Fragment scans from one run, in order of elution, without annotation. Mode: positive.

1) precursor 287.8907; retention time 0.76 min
mz,rel_int
172.8654,27
173.8694,11
174.8957,11
190.8751,24
191.0627,9
200.8736,15
202.8732,11
203.8711,9
208.8868,16
218.8705,16
220.0130,9
220.8866,9
230.9041,10
231.8680,11
232.8619,15
233.8853,10
238.8985,10
243.9223,10
246.8681,40
247.8904,13
254.8932,21
259.1508,11
264.8788,32
266.0959,13
266.9234,10
275.8993,9
282.8887,100
283.8788,14

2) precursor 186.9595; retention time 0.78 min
mz,rel_int
80.0609,45
80.8847,44
95.9746,47
105.9380,49
107.9567,50
109.0656,41
113.9672,79
117.9577,44
126.0937,41
127.0770,73
134.9822,47
141.0967,100
141.9594,76
144.0868,41
144.9255,40
145.9347,43
146.0668,65
153.9617,41
157.9987,46
159.9731,65
163.9458,39
169.0516,46
170.0662,42
177.9823,41
179.0400,56
181.9539,47
181.9878,45
182.9894,48

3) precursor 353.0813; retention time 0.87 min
mz,rel_int
118.1087,53
137.0592,46
153.0970,49
163.1440,44
165.0946,52
167.0748,47
170.9069,43
177.1133,45
181.0874,95
183.1022,100
184.1099,51
191.0652,48
193.0513,45
195.0656,48
199.9054,62
202.1177,41
205.0988,59
209.0744,42
209.1525,50
219.1732,42
225.0745,46
255.1723,50
278.7424,58
282.1478,44
289.0848,41
324.0811,45
325.0265,47
353.0833,90

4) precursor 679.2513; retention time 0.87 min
mz,rel_int
95.0866,3
163.0770,5
170.0582,3
173.1622,3
226.0657,4
233.0800,4
243.0287,3
243.1093,3
261.2346,3
277.1583,3
314.0543,4
337.1058,53
337.1545,4
338.1088,15
339.1169,6
365.1374,100
366.1445,23
366.2003,5
367.2099,3
382.9156,3
411.0428,4
414.0790,4
469.0254,4
501.1281,3
501.9795,4
516.6123,4
528.6271,3
561.2116,4

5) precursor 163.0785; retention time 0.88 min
mz,rel_int
87.0418,13
101.1024,14
105.0348,58
105.8969,4
106.0422,15
119.0546,14
127.0781,14
129.0802,10
130.0509,14
131.0571,9
131.0889,7
133.0214,11
139.9905,16
142.0584,6
143.0457,17
145.1048,11
161.1745,10
163.0771,100

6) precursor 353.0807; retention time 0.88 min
mz,rel_int
114.0964,86
138.0686,44
152.1907,70
153.1018,50
159.1093,44
165.0996,56
167.1081,54
170.0218,44
177.8839,49
181.0857,84
183.1021,56
193.0568,39
195.1032,44
210.0761,79
211.0783,67
218.1590,41
219.0172,56
219.0554,47
239.1028,52
242.0658,72
267.1308,50
268.9989,47
274.0035,55
307.2015,46
334.1017,38
351.1583,42
351.2184,100
353.0770,88

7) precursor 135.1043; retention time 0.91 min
mz,rel_int
79.0554,32
85.9548,28
89.0635,36
93.9888,34
107.0641,27
110.1256,34
116.0782,37
117.0920,30
120.0457,29
135.1015,100

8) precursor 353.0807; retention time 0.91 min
mz,rel_int
85.0322,62
102.0983,76
114.0951,58
123.0612,70
166.0922,50
181.0834,87
182.0894,46
183.1046,58
184.2173,70
193.0430,43
195.0691,81
211.0540,57
216.0707,51
219.0466,50
221.1138,54
235.2396,45
255.0135,43
263.0594,63
268.1292,50
270.1086,45
271.1812,48
282.1277,49
289.0915,47
317.1299,57
325.2020,52
329.2112,44
337.2338,50
353.0808,100

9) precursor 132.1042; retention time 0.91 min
mz,rel_int
85.0647,22
86.0991,100
87.1002,15
88.0331,15
113.0616,59
113.9655,16
115.0460,15
115.0759,14
115.0908,4
118.0439,16
129.1232,19
132.1057,97

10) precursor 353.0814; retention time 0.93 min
mz,rel_int
100.0519,66
114.0954,79
115.0951,80
143.1099,54
151.0526,60
159.1044,58
163.0805,55
166.9618,59
172.0783,73
177.1186,73
183.1059,59
184.0716,51
187.0964,76
195.0652,72
199.1024,69
200.0684,66
201.0922,57
203.0712,77
206.0763,69
216.0211,67
219.0555,59
228.0095,54
235.0842,79
267.0951,54
300.1560,59
321.0714,67
348.1662,60
351.2323,100

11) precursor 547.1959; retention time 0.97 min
mz,rel_int
100.8929,5
144.0677,3
183.1050,4
188.0741,4
205.0998,3
231.1754,4
233.0809,11
233.1122,4
234.0829,4
259.1445,3
279.0947,4
284.0793,4
287.8631,4
294.0714,4
315.1334,4
316.9995,4
329.1721,4
337.1077,100
338.1114,20
339.1164,6
359.1493,5
369.1136,3
392.0565,3
407.0597,5
407.0914,4
434.0956,4
493.1346,4
511.1382,4

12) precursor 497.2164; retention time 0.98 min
mz,rel_int
115.0462,5
124.0491,7
133.0529,7
137.0617,7
145.0500,5
150.0820,7
170.0555,5
176.9734,6
183.1008,6
185.0829,18
185.1117,7
209.0869,6
250.1017,6
267.0696,6
270.0143,7
281.1008,7
297.1028,9
317.1267,9
320.1323,7
323.3770,6
331.0826,6
337.1084,100
338.1110,29
338.1841,5
347.1460,6
350.0536,5
365.1381,16
439.0505,5

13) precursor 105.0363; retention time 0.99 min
mz,rel_int
79.0202,12
84.9627,20
105.0357,100

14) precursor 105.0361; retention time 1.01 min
mz,rel_int
82.9609,13
105.0360,100

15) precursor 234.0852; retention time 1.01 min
mz,rel_int
75.0582,34
101.0626,47
103.0789,38
111.0853,41
111.8471,29
131.0823,32
131.8298,45
135.0930,31
151.0698,32
153.0922,36
155.0686,30
156.9431,37
170.1284,49
179.0392,50
181.0824,33
181.1386,37
187.1591,32
197.1133,36
199.1014,37
200.0799,33
207.0450,46
209.9929,29
213.0458,41
214.0537,57
215.1166,29
216.1215,40
218.1182,32
234.0828,100

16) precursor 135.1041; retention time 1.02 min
mz,rel_int
89.0625,48
89.0826,26
107.0867,37
117.0933,31
119.0567,41
126.8967,29
130.9479,43
135.1037,100

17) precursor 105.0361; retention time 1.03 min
mz,rel_int
84.9625,19
105.0350,100

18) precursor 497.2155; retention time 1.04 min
mz,rel_int
137.0568,4
154.0601,4
157.0699,4
167.0731,4
169.0952,4
181.0815,5
184.0851,4
185.0827,10
205.0987,5
209.0489,4
261.1205,4
281.0963,5
285.1137,4
289.1422,4
295.8427,4
299.1493,5
317.1476,4
335.1806,5
336.9819,5
337.1077,100
337.1709,6
338.1102,13
339.2884,4
340.1677,4
365.1366,5
384.1027,4
409.0743,4
424.0278,4

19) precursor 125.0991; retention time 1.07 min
mz,rel_int
74.9685,30
81.0723,18
84.9600,22
90.0192,24
92.0219,33
97.0660,48
97.0856,16
107.0877,52
125.0979,100

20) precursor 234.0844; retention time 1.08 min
mz,rel_int
125.0648,34
135.0834,29
139.0864,36
141.0932,32
143.1097,26
156.1096,33
159.0666,30
170.9976,18
176.1461,26
181.0873,27
181.1168,28
185.1193,34
187.0445,23
194.9393,35
195.0531,38
197.1129,26
200.0934,47
202.0609,32
205.0387,14
206.0932,43
208.2132,22
217.0563,20
217.0818,26
217.1065,33
217.1478,41
225.1994,14
231.0629,38
234.0854,100

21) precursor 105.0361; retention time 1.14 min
mz,rel_int
83.5193,19
95.0517,15
105.0354,100

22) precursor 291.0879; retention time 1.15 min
mz,rel_int
99.0443,35
109.0643,28
113.0632,28
117.0783,27
123.0484,53
124.0533,32
132.1048,45
139.0418,100
140.0517,40
151.0501,32
163.0383,28
165.0919,31
170.9952,28
177.0947,26
179.0709,53
183.0939,28
190.0635,25
207.0962,29
211.1348,29
213.0570,33
217.0838,26
219.1172,26
245.0656,45
259.1919,27
260.0952,30
270.0954,26
289.1387,28
291.0843,88

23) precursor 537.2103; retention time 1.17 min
mz,rel_int
165.0894,9
183.1020,6
185.1249,7
205.0958,10
209.7796,6
222.0222,10
224.0974,6
225.1139,9
226.1463,8
236.8582,7
265.0297,7
265.2433,9
293.0355,8
313.2022,7
316.1289,7
325.1339,8
337.1077,100
337.1444,11
337.2593,6
338.1118,13
338.1835,9
339.1200,10
340.2447,7
357.1661,6
365.1322,17
365.2051,9
382.1107,7
389.0859,8

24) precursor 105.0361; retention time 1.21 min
mz,rel_int
90.5255,13
102.2711,4
105.0352,100

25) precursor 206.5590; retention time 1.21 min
mz,rel_int
78.1022,31
95.0875,29
105.0361,51
106.0382,24
113.0612,23
121.1109,25
127.0737,25
132.0855,29
145.0857,24
146.0606,47
147.0726,20
149.0996,24
151.0742,21
152.0804,19
159.0568,24
160.9905,26
162.0051,22
163.9957,23
164.0593,31
169.0965,25
170.0660,25
170.0894,27
173.0837,25
179.0072,22
187.1002,67
188.0731,100
189.0784,50
195.0522,29

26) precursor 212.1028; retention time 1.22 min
mz,rel_int
88.8763,4
96.0076,5
99.0503,4
100.0519,5
105.0353,40
106.0402,6
107.0806,5
109.1059,6
113.0570,4
125.0650,5
139.1241,5
141.1006,5
147.0846,5
149.0627,100
150.0654,40
151.0388,4
151.1552,3
153.0661,6
159.1145,3
165.0589,11
169.1263,5
170.1256,3
177.0525,3
188.9964,5
193.0892,5
195.1110,6
203.0741,5
212.1008,4

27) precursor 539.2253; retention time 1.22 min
mz,rel_int
107.0847,8
187.0448,9
206.9705,12
221.0784,9
222.0963,14
223.0928,14
225.1082,20
226.0717,9
227.0681,8
231.2053,11
237.0786,10
239.1030,11
245.0502,11
267.1177,11
299.0895,12
301.0349,9
309.1070,11
309.1349,10
319.2043,9
323.1156,10
337.1073,100
338.1113,29
339.1172,11
353.0887,10
353.1691,10
365.1351,13
378.9777,11
393.1154,9

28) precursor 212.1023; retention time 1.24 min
mz,rel_int
101.0185,4
105.0352,28
107.0537,3
109.1037,3
119.1196,4
123.0537,3
123.0832,5
123.1207,4
124.1152,4
125.9880,4
135.0489,3
135.0904,4
139.0466,4
149.0623,100
150.0650,5
151.0674,4
151.1136,3
154.0946,4
159.0817,4
165.1073,3
169.0202,3
177.0444,3
178.8183,4
193.2059,4
195.0421,4
195.0671,7
195.1199,5
209.0833,4

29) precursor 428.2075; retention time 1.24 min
mz,rel_int
106.0381,19
114.0946,100
116.0738,12
132.1059,14
149.0617,49
150.0647,12
156.1743,18
179.0389,16
183.0965,20
191.1805,13
199.0798,13
200.1273,17
201.0874,15
207.1362,12
213.1470,12
218.1384,14
223.0332,14
226.0685,14
233.0789,15
241.0586,14
253.0980,16
269.0347,14
269.1558,12
270.0986,18
348.1289,18
348.2216,15
372.1245,18
385.0693,17

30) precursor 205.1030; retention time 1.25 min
mz,rel_int
95.0865,26
99.0819,35
105.0347,25
119.0849,21
123.0810,67
124.0854,25
128.9560,20
141.0898,21
141.1217,22
146.0644,19
151.0769,23
152.0435,32
153.0944,22
159.0943,22
169.0894,44
170.0918,18
177.0920,20
178.0588,19
182.0544,31
186.1214,28
187.1003,59
187.1425,40
188.0735,100
189.0508,22
189.0754,21
195.0477,27
197.9987,21
200.9972,17

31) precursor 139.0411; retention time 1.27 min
mz,rel_int
77.0412,10
93.0372,15
93.0413,14
93.0471,16
93.0718,11
97.0701,10
98.9554,15
109.0664,11
111.0429,27
112.1078,12
116.9686,15
118.0287,10
121.0259,16
121.0639,23
121.1502,5
122.0336,15
123.0105,13
124.0555,13
125.1050,1
129.0374,4
139.0422,100

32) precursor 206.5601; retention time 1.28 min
mz,rel_int
93.0698,39
105.0362,96
105.0762,41
124.0909,51
125.9878,61
144.1103,39
146.0665,47
149.1019,57
155.1077,51
160.9891,51
161.0963,54
165.0894,50
167.0901,50
169.0864,100
170.0918,57
171.1031,71
172.9528,49
173.1254,56
179.0017,39
187.0968,61
188.0750,43
188.0982,67
188.1254,53
189.0860,49
190.1429,45
191.0375,49
195.0519,64
199.0938,51

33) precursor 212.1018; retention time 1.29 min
mz,rel_int
95.0904,4
103.0161,3
105.0363,37
105.0558,5
106.0402,16
115.0353,4
115.0737,3
123.0523,3
125.0649,6
125.1004,5
135.0442,4
137.0637,5
137.1010,4
143.0956,4
144.0006,4
148.0842,3
149.0628,100
149.1820,4
150.0662,23
150.0907,5
153.0624,4
153.0938,10
167.0745,6
179.0735,3
188.0327,5
193.0540,4
195.1078,4
210.0473,3

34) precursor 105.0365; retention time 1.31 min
mz,rel_int
81.0169,21
86.0654,37
105.0362,100

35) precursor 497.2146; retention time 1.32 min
mz,rel_int
115.0417,8
153.0600,7
170.9198,9
180.0431,9
181.0884,7
182.0581,7
185.0849,23
195.0227,7
210.0963,7
235.0993,8
261.1089,12
269.8340,7
291.0787,7
295.1216,9
296.0717,8
299.0961,8
299.1392,9
301.0726,7
307.1179,8
319.0655,8
323.1118,10
328.0615,7
334.7632,9
337.1085,100
337.1573,7
338.1093,34
399.1405,8
479.1962,7

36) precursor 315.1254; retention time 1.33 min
mz,rel_int
80.1034,1
96.1342,1
105.0365,11
106.0382,3
109.1037,1
114.0928,1
134.9011,2
148.9569,2
149.0243,1
149.0632,100
150.0663,11
150.0905,1
151.0403,1
151.0683,1
155.0684,1
179.1108,1
191.1887,2
194.0565,2
226.0656,1
254.2135,1
263.1012,1
265.1106,1
267.0366,1
267.9957,1
278.0325,1
300.2282,1
304.7086,1
313.1986,1

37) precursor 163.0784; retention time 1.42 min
mz,rel_int
99.0820,13
105.0351,69
117.0224,11
117.0934,12
121.0606,12
123.0877,6
127.0804,13
136.8475,11
139.9788,8
143.9935,12
151.0575,15
153.0257,5
163.0783,100

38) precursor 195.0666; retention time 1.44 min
mz,rel_int
89.0638,71
95.0924,46
109.9588,39
119.0199,51
135.0480,49
135.0813,43
139.0795,41
141.0935,42
151.0453,49
151.0795,37
152.9544,28
153.0945,41
158.1080,25
165.0282,46
167.0363,28
167.0748,38
171.9636,42
177.0948,58
183.0698,39
184.0150,32
187.0747,48
195.0668,100

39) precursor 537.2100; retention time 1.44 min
mz,rel_int
141.0935,7
157.0849,7
158.0956,8
185.1222,7
201.7900,6
221.0784,7
223.1021,6
225.0149,8
225.1124,22
231.0512,7
254.9818,7
281.1337,6
283.9001,8
305.0593,8
307.1564,7
315.1190,7
337.1057,100
337.1710,7
338.1105,15
345.1130,6
355.1817,6
365.1323,13
366.1415,7
390.1022,7
416.1201,7
445.1142,7
475.2883,6
517.2993,6

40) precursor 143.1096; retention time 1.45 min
mz,rel_int
83.0894,38
84.9644,28
85.0691,42
97.1060,44
98.0652,46
98.1089,47
107.0890,46
109.1038,25
125.0650,48
125.0989,96
125.9892,48
126.0651,31
126.1253,35
143.1120,100

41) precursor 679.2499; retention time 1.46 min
mz,rel_int
149.0680,2
163.0763,2
231.0874,2
233.7329,2
243.1008,3
245.0844,2
289.0881,2
315.1190,2
337.1055,30
338.1109,7
338.3664,2
339.1119,2
357.1812,2
361.0725,2
365.1371,100
366.1413,24
366.2037,2
367.1447,4
405.1039,3
421.0899,3
474.0713,2
482.1338,2
484.0999,2
507.1544,2
517.0481,2
521.0721,2
631.0452,2
636.0084,2

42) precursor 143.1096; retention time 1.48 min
mz,rel_int
84.9613,27
96.8684,25
97.0661,20
97.9691,22
98.0675,24
101.0285,15
107.0911,24
112.9555,14
114.0971,24
117.0030,17
125.0985,48
125.1205,16
125.9968,24
133.0398,20
143.1095,100

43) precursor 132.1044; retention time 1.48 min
mz,rel_int
82.9101,6
84.0999,15
86.0990,100
113.9633,8
132.1055,88

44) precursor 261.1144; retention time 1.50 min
mz,rel_int
90.0571,12
97.0681,14
105.0357,11
127.1184,9
131.0548,16
136.0835,14
143.1099,10
144.1056,12
149.0923,14
163.0221,11
182.9245,9
195.0755,14
195.1116,10
199.0294,10
205.0531,12
206.0905,14
207.1478,11
209.1179,11
225.1115,12
225.1496,9
227.0320,11
229.0221,11
233.0678,11
243.0813,12
243.1216,12
243.1589,14
245.1061,10
261.1120,100

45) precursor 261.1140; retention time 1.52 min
mz,rel_int
101.0225,13
109.0651,28
111.0474,17
121.0649,17
146.0953,16
147.1134,15
153.0944,18
155.1055,18
157.0475,12
163.1159,15
183.1342,17
186.0726,24
208.1416,14
209.0804,14
209.1143,17
215.0637,13
221.0823,18
225.0803,14
227.1308,21
227.1637,16
231.0963,21
233.9334,14
235.0932,13
242.1753,15
242.2173,18
243.1141,20
244.1516,14
261.1154,100

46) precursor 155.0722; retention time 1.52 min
mz,rel_int
85.0284,33
93.0708,24
95.0901,33
96.9565,39
99.0443,22
105.0334,62
109.1034,60
111.0475,51
113.9633,28
119.0892,24
126.1342,27
127.0758,27
129.0576,23
132.9549,23
137.0614,33
137.1011,28
138.0659,39
139.0750,36
155.0746,100

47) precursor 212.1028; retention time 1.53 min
mz,rel_int
85.0321,5
105.0355,27
106.0410,13
117.9121,4
121.0692,4
123.0457,4
123.1185,4
124.1152,5
125.0649,4
125.0982,7
135.0812,5
135.1343,5
141.0579,4
149.0622,100
149.0995,4
150.0645,14
151.0751,7
152.1088,4
159.0842,4
163.0398,5
169.1030,4
170.1164,7
170.1384,5
172.0443,4
175.0873,4
193.0153,5
193.9416,5
195.1063,7

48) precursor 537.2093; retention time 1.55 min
mz,rel_int
150.0646,5
163.0600,7
211.0077,5
223.1000,12
225.1142,16
226.1193,6
233.0768,9
245.1433,6
265.1137,6
267.0494,5
273.0237,5
282.0073,5
283.1534,5
295.1147,5
307.1039,5
322.1120,6
326.1093,5
333.7928,5
337.1081,100
338.1061,28
339.1064,13
353.0828,5
365.1409,13
383.0902,6
387.0807,5
398.3743,6
419.0851,6
519.1541,5

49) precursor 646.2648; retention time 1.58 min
mz,rel_int
127.1140,9
149.0627,100
150.0653,16
167.1056,9
181.0501,7
185.0843,7
194.9478,7
199.0967,10
247.0457,8
269.0054,8
281.0836,8
284.1479,7
315.1245,55
316.1248,8
319.0940,8
323.0869,9
332.1532,12
333.1601,9
337.1077,25
344.1608,8
349.2240,10
360.0646,9
409.0100,7
441.0930,7
462.1669,7
467.0471,7
501.2003,8
501.4139,7

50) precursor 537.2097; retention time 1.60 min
mz,rel_int
105.0396,5
187.1019,5
201.1157,5
225.1142,25
231.9797,5
237.1031,5
238.1971,5
239.0937,5
244.0834,7
262.2831,6
267.1569,5
293.0526,4
316.1325,6
329.1427,5
335.0763,5
337.1066,100
338.1097,29
339.1161,7
353.0707,5
354.0213,5
365.1441,11
366.1364,10
378.2350,6
393.0681,5
492.0530,5
497.1545,5
500.1196,5
535.1783,4

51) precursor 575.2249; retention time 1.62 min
mz,rel_int
126.0516,11
144.8486,11
149.0618,13
179.0044,10
183.1638,13
223.0947,12
226.0924,11
233.0779,20
240.1397,12
242.7373,10
243.1525,11
247.0799,15
253.1123,10
261.1116,25
263.0367,11
281.0168,12
301.0829,11
309.2046,11
335.1598,12
337.1063,79
338.1072,26
365.1390,100
365.1875,19
366.1430,15
373.1951,10
380.0927,10
432.1131,10
443.0362,10

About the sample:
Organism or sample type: Homo sapiens
MS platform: maXis
Study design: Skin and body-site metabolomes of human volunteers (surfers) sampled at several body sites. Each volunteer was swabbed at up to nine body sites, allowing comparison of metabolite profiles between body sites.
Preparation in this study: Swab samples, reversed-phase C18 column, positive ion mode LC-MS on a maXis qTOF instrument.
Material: skin swab, chest
Method: C18 column, positive mode, maXis
Dataset: Surferbiome Morocco
